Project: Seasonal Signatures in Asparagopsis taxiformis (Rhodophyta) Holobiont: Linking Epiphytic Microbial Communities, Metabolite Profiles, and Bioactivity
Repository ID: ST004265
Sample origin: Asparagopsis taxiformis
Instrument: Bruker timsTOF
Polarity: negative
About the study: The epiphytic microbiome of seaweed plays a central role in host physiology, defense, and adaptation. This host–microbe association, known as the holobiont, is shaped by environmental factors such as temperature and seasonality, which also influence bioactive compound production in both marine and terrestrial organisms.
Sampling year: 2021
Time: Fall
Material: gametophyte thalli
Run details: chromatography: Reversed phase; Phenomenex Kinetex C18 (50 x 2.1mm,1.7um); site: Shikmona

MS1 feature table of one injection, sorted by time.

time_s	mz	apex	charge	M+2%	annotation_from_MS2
519	509.5985	9.3e3	-	-
519	511.5970	8.4e3	-	-
519	732.8710	6.5e3	-	-
519	766.8497	5.6e3	-	-
519	507.6010	4.4e3	-	-
521	513.5944	4.0e3	-	-
522	359.2623	1.1e4	1	-
522	439.3060	1.0e4	1	-
525	484.3048	4.5e3	-	-
526	267.2330	2.6e4	1	-
526	351.2904	2.2e4	1	-
526	352.3219	1.4e4	1	-
526	412.3430	1.2e4	1	-
526	307.1956	5.8e3	-	-
528	341.2697	5.2e3	-	-
528	301.2175	4.9e3	-	-
531	372.9632	7.9e3	-	-
531	350.3066	5.1e3	-	-
531	428.3377	4.5e3	-	-
532	119.0350	1.4e4	-	-
532	534.3016	4.4e3	-	-
536	403.3578	1.3e4	-	-
536	457.3319	1.3e4	-	-
536	385.3473	8.4e3	-	-
536	429.3376	7.9e3	-	-
537	255.2330	3.3e6	1	2
537	585.5277	3.8e4	1	11
537	323.2206	6.2e3	-	-
537	295.2257	5.8e3	-	-
537	561.4372	5.7e3	-	-
537	313.1918	5.7e3	-	-
537	663.5045	5.6e3	-	-
537	337.2362	5.5e3	-	-
537	345.0721	4.8e3	-	-
537	729.6242	4.6e3	1	-
537	439.1710	4.2e3	-	-
537	355.2123	3.8e3	-	-
541	467.2308	5.7e3	-	-
546	303.2329	9.8e3	1	-
548	591.4626	7.0e3	1	-
548	605.4781	6.6e3	-	-
548	489.1895	4.6e3	-	-
548	487.1920	4.0e3	-	-
549	281.2487	5.3e5	1	2
549	655.4214	7.8e4	1	10
549	691.3980	3.1e4	1	37	C39H60ClO8-
549	611.5441	1.1e4	1	-
549	477.3586	3.7e3	-	-
551	470.2230	1.4e4	1	30
551	468.2256	1.2e4	1	-
551	295.2645	1.2e4	1	-
551	434.2461	9.8e3	-	-
551	432.2482	9.2e3	-	-
551	140.9379	5.9e3	-	-
551	492.2697	5.6e3	-	-
551	494.2675	5.4e3	-	-
551	480.2520	5.1e3	-	-
555	441.0832	5.4e3	-	-
555	477.0603	4.2e3	-	-
557	695.3116	2.1e4	1	-
557	681.2963	7.9e3	-	-
557	460.3459	4.5e3	-	-
557	101.0606	4.2e3	-	-
557	456.2819	3.9e3	-	-
559	444.2441	2.3e4	-	-
559	469.2869	5.4e3	1	-
561	445.2392	3.4e4	1	18
563	457.2952	4.5e3	-	-
563	510.2625	3.8e3	-	-
564	443.2418	7.6e4	-	-
566	269.2487	3.1e5	1	2
566	599.5435	7.2e3	1	-
566	138.9401	5.6e3	-	-
568	407.2652	1.4e5	1	11
568	467.2863	4.3e4	1	-
568	491.3744	1.7e4	1	-
568	672.2924	9.1e3	-	-
570	479.3739	3.9e5	1	6
570	465.3582	7.0e4	1	-
570	453.2707	3.4e4	1	-
570	323.2593	1.7e4	-	-
570	658.2773	1.5e4	1	-
570	216.8330	1.2e4	-	-
570	293.1762	6.6e3	-	-
570	239.0599	6.2e3	-	-
570	214.8350	5.5e3	-	-
572	172.9105	1.5e4	-	-
574	242.1764	2.5e4	-	-
578	395.3167	6.3e3	-	-
578	732.5903	5.4e3	-	-
578	856.8900	4.5e3	-	-
578	653.5359	4.4e3	-	-
580	157.1236	1.4e4	-	-
580	765.4822	1.0e4	-	-
580	696.6143	5.8e3	1	-
581	295.2644	9.3e4	1	-
581	567.3901	9.1e3	1	-
583	339.3270	1.2e4	1	-
583	228.8331	6.7e3	-	-
583	476.2757	6.1e3	1	-
583	223.0286	6.1e3	-	-
583	647.1770	4.8e3	-	-
583	680.3182	4.2e3	-	-
585	686.3082	1.5e5	1	7
585	700.3239	9.0e4	1	6
585	516.2879	1.5e4	1	-
585	640.3030	1.2e4	1	-
585	676.2784	1.1e4	1	33
585	496.2821	6.0e3	1	-
585	556.3011	4.7e3	1	-
587	493.3895	9.7e3	-	-
587	415.3218	5.5e3	-	-
587	369.3008	5.1e3	-	-
587	332.2967	4.3e3	-	-
587	405.0362	4.2e3	-	-
587	391.0210	4.2e3	-	-
589	658.2772	2.9e4	1	-
589	672.2925	1.9e4	1	-
589	556.0578	4.6e3	-	-
589	612.2717	3.8e3	-	-
589	488.2576	3.8e3	-	-
591	365.3423	8.4e3	1	-
595	283.2642	9.6e5	1	2
595	613.5592	2.4e4	1	-
595	489.1998	4.6e3	-	-
595	491.1984	4.4e3	-	-
600	477.3586	1.6e4	1	-
600	463.3428	5.9e3	-	-
602	445.3685	3.6e4	1	-
602	397.3324	7.3e3	-	-
602	949.6096	4.0e3	1	-
608	313.0786	5.5e3	-	-
608	555.2668	3.7e3	-	-
610	441.2628	9.3e3	1	-
610	507.4053	9.0e3	-	-
610	720.2958	5.8e3	-	-
610	832.3230	5.0e3	-	-
610	328.2866	3.8e3	-	-
612	377.2946	7.1e3	-	-
613	112.9857	2.3e4	-	-
613	405.2860	1.1e4	1	-
613	465.3075	5.2e3	-	-
615	124.9245	1.7e4	-	-
615	126.9221	1.6e4	-	-
615	451.2930	1.6e4	1	-
615	309.2801	1.2e4	1	-
615	119.0349	5.3e3	-	-
615	351.2029	5.2e3	-	-
615	524.3414	3.8e3	-	-
617	389.3091	2.8e5	1	-
617	311.2954	5.6e3	-	-
619	700.3238	4.7e4	1	-
621	375.2936	1.0e5	1	-
621	407.3527	4.7e3	-	-
623	391.3106	1.7e4	-	-
623	407.3163	4.9e3	-	-
623	182.9888	4.4e3	-	-
625	655.4217	3.9e4	1	-
625	663.4875	5.7e3	1	-
627	297.2803	1.3e4	1	-
629	519.3906	3.5e5	1	13
630	329.2884	1.3e5	1	-
630	759.5260	1.7e4	1	15
630	735.4812	1.4e4	1	44
630	668.3183	1.2e4	1	-
630	745.5105	1.1e4	1	-
630	682.3333	7.4e3	1	-
632	479.3741	5.5e4	1	-
632	465.3585	2.3e4	1	-
632	365.2648	8.4e3	1	39
632	455.3299	6.8e3	-	-
632	419.3525	5.6e3	-	-
634	459.3477	4.3e3	-	-
638	450.2962	2.5e4	-	-
638	326.2703	1.1e4	1	-
640	221.0673	5.0e3	-	-
642	461.3634	1.9e4	1	-
642	532.1384	8.5e3	-	-
642	311.2956	8.5e3	-	-
642	620.4837	6.3e3	-	-
642	534.1360	6.0e3	-	-
642	561.4377	4.8e3	-	-
642	497.3396	4.2e3	-	-
642	409.3113	4.0e3	-	-
644	701.5937	6.6e5	1	20
644	785.6690	2.9e4	1	-
644	715.6093	1.3e4	-	-
644	785.5411	1.2e4	1	-
644	705.5881	1.0e4	1	-
644	729.6256	8.7e3	1	26
644	771.5254	7.0e3	1	-
644	419.1515	5.5e3	-	-
644	761.4974	4.7e3	1	44
644	548.4245	4.5e3	1	-
644	585.3597	4.0e3	-	-
644	539.3261	3.7e3	-	-
644	367.1619	3.7e3	-	-
646	533.4063	3.0e5	1	-
646	509.3617	2.2e5	-	-
646	474.3875	1.4e5	1	-
646	641.5728	1.4e5	1	-
646	533.3520	6.7e4	1	-
646	593.3736	3.6e4	1	-
646	512.3616	3.2e4	-	-
646	551.3626	2.3e4	1	-
646	536.4080	1.1e4	-	-
646	654.4609	1.0e4	-	-
646	417.3404	9.8e3	1	-
646	611.3294	9.8e3	1	28
646	677.4489	9.3e3	-	-
646	655.3055	6.9e3	-	-
646	721.4987	6.7e3	1	107
646	162.9824	6.3e3	-	-
646	501.4169	4.8e3	-	-
646	479.3052	4.1e3	1	-
646	536.3529	4.0e3	1	-
646	226.8351	3.8e3	-	-
646	679.4492	3.7e3	-	-
647	718.3144	1.2e6	1	5
647	704.2988	5.2e5	1	5
647	312.2910	2.6e5	1	2
647	694.2701	1.7e5	1	36
647	423.0274	5.2e4	1	-
647	1175.7752	4.0e4	1	33
647	365.1642	1.8e4	-	-
647	598.2748	1.4e4	1	-
647	409.0118	1.2e4	-	-
647	549.3832	6.7e3	-	-
647	578.2684	6.0e3	-	-
647	719.5513	5.1e3	1	-
647	638.2875	4.8e3	-	-
649	677.5494	3.7e5	1	47
649	336.3273	5.6e4	1	-
649	396.3484	1.7e4	-	-
649	623.4527	9.2e3	1	-
649	172.9581	8.0e3	-	-
649	821.6457	7.5e3	1	64
649	569.3287	6.4e3	1	51
649	1211.7527	6.1e3	1	69
649	232.9252	5.7e3	-	-
649	597.3679	5.5e3	1	27
649	154.9474	4.0e3	-	-
651	449.2944	6.6e4	-	-
651	239.0779	4.8e4	-	-
651	535.3519	1.2e4	-	-
651	513.3603	1.0e4	1	-
651	595.3757	7.5e3	-	-
651	692.5793	4.2e3	1	-
653	473.3851	3.9e5	-	-
653	511.3596	9.2e4	-	-
653	510.3643	7.9e4	-	-
653	535.4073	3.9e4	-	-
653	587.3393	3.7e4	1	52
653	654.3022	2.3e4	-	-
653	653.4586	1.8e4	-	-
653	655.4571	1.0e4	1	-
653	678.4514	6.2e3	-	-
653	553.3614	5.7e3	-	-
653	537.3949	4.4e3	-	-
653	815.5878	4.2e3	1	-
653	515.2814	4.1e3	-	-
655	617.4821	8.8e4	1	21
655	305.1977	7.5e4	1	10
655	579.3574	2.9e4	1	20
655	484.3058	1.4e4	1	-
655	547.4218	1.1e4	-	-
655	509.2613	7.1e3	-	-
655	690.2831	6.6e3	1	-
657	835.5572	6.9e4	1	15
657	821.5413	4.5e4	1	16
657	811.5126	3.3e4	1	42
657	476.3865	1.2e4	1	-
657	522.3923	1.2e4	-	-
657	787.6714	8.6e3	1	-
657	240.0791	7.9e3	-	-
657	461.3629	6.8e3	-	-
657	654.6042	5.3e3	1	-
657	775.5364	5.1e3	1	-
657	403.3247	4.3e3	-	-
659	662.3269	1.1e4	1	-
659	648.3112	1.0e4	1	-
659	380.7143	9.0e3	-	-
659	668.3180	8.4e3	1	-
659	366.1657	6.0e3	-	-
661	687.5781	5.5e5	1	20
661	915.5981	1.6e5	1	20
661	951.5747	4.5e4	1	47
661	961.6033	3.2e4	1	20
661	497.1097	1.0e4	1	46
661	241.0743	8.3e3	-	-
661	831.6748	7.4e3	1	-
661	495.1110	5.2e3	-	-
661	975.6186	3.9e3	-	-
663	311.2959	4.0e4	-	-
663	331.2851	1.1e4	1	-
663	187.8771	7.6e3	-	-
663	425.3633	3.9e3	-	-
664	680.6195	6.1e4	1	12
664	740.6405	2.9e4	1	14	C44H86NO7-
664	216.8330	1.3e4	-	-
664	214.8352	6.3e3	-	-
664	485.2712	5.9e3	-	-
664	141.0170	4.2e3	-	-
666	726.6249	3.7e4	1	15	C43H84NO7-
666	337.3115	1.6e4	1	-
666	161.1005	9.6e3	-	-
666	218.8311	5.9e3	-	-
667	716.5966	6.8e4	1	40
667	529.4625	1.6e4	1	9
667	114.9342	8.0e3	-	-
669	100.9337	1.9e4	-	-
669	623.4529	1.8e4	1	-
669	434.3089	1.4e4	1	-
669	353.3429	5.3e3	1	-
669	483.3478	4.4e3	-	-
671	299.0446	4.3e3	-	-
675	282.2806	2.8e4	1	-
675	130.9442	1.2e4	-	-
675	672.2738	7.0e3	1	-
676	686.3083	2.0e5	1	6
676	700.3240	9.8e4	1	6
676	676.2789	2.4e4	1	38
676	460.3433	1.9e4	1	-
676	516.2877	9.2e3	-	-
676	640.3017	6.3e3	1	-
676	496.2825	3.7e3	-	-
678	476.2756	4.0e3	-	-
684	483.3249	4.1e3	-	-
685	497.3398	6.2e3	1	42
687	461.3635	1.0e4	1	-
690	376.8559	3.6e3	-	-
692	236.9163	2.5e4	-	-
692	238.9121	2.3e4	-	-
692	378.8520	4.8e3	-	-
692	237.9160	4.1e3	-	-
693	239.9120	3.6e3	-	-
695	318.8852	2.0e4	-	-
697	298.8791	7.2e3	-	-
697	176.9495	4.7e3	-	-
697	319.8847	4.3e3	-	-
698	320.8810	1.4e4	1	47
701	122.9695	9.3e4	-	-
701	118.9244	2.1e4	-	-
701	382.8429	1.2e4	1	95
701	100.9678	6.7e3	-	-
701	123.9692	5.1e3	-	-
701	305.0319	4.5e3	-	-
701	411.2565	4.2e3	1	-
702	200.8930	1.4e4	-	-
702	300.8749	7.3e3	-	-
702	242.9035	7.1e3	-	-
702	466.8057	5.7e3	1	42
702	180.9276	4.2e3	-	-
702	324.8725	4.0e3	-	-
703	178.9451	1.9e4	-	-
703	180.9407	1.4e4	-	-
705	160.9346	4.0e3	-	-
706	240.9079	7.5e3	-	-
706	278.8716	7.0e3	-	-
706	158.9389	6.0e3	-	-
707	134.8947	6.3e4	-	-
707	276.8749	2.9e4	-	-
707	277.8749	6.0e3	-	-
707	132.9003	3.9e3	-	-
708	135.8948	8.0e3	-	-
710	136.8918	2.1e4	-	-
710	226.8304	7.2e3	-	-
712	198.8971	6.1e3	-	-
714	274.8798	3.8e3	-	-
715	246.8983	5.2e3	-	-
716	352.8609	7.0e3	-	-
716	196.9031	4.6e3	-	-
716	118.9518	3.8e3	-	-
717	286.8909	4.3e3	-	-
721	238.8702	5.2e3	-	-
722	240.8709	6.2e3	-	-
722	237.8714	3.9e3	-	-
725	162.8935	3.6e3	-	-
731	141.0169	4.7e3	-	-
732	100.9858	6.8e3	-	-
733	194.9059	4.7e4	-	-
733	440.8604	1.0e4	-	-
733	312.9144	1.0e4	-	-
733	195.9059	8.3e3	-	-
733	612.7966	4.6e3	-	-
733	140.9783	3.8e3	-	-
734	400.8680	2.0e4	-	-
734	228.9319	1.7e4	-	-
734	294.9039	1.5e4	-	-
734	506.8324	6.8e3	-	-
735	188.9394	2.2e4	-	-
735	206.9501	1.3e4	-	-
735	347.8866	3.7e3	-	-
736	334.8964	2.2e4	-	-
736	144.9755	6.2e3	-	-
737	284.8676	4.2e3	-	-
738	244.8749	6.8e3	-	-
738	350.8392	3.9e3	-	-
738	162.9601	3.7e3	-	-
741	272.8835	6.6e3	-	-
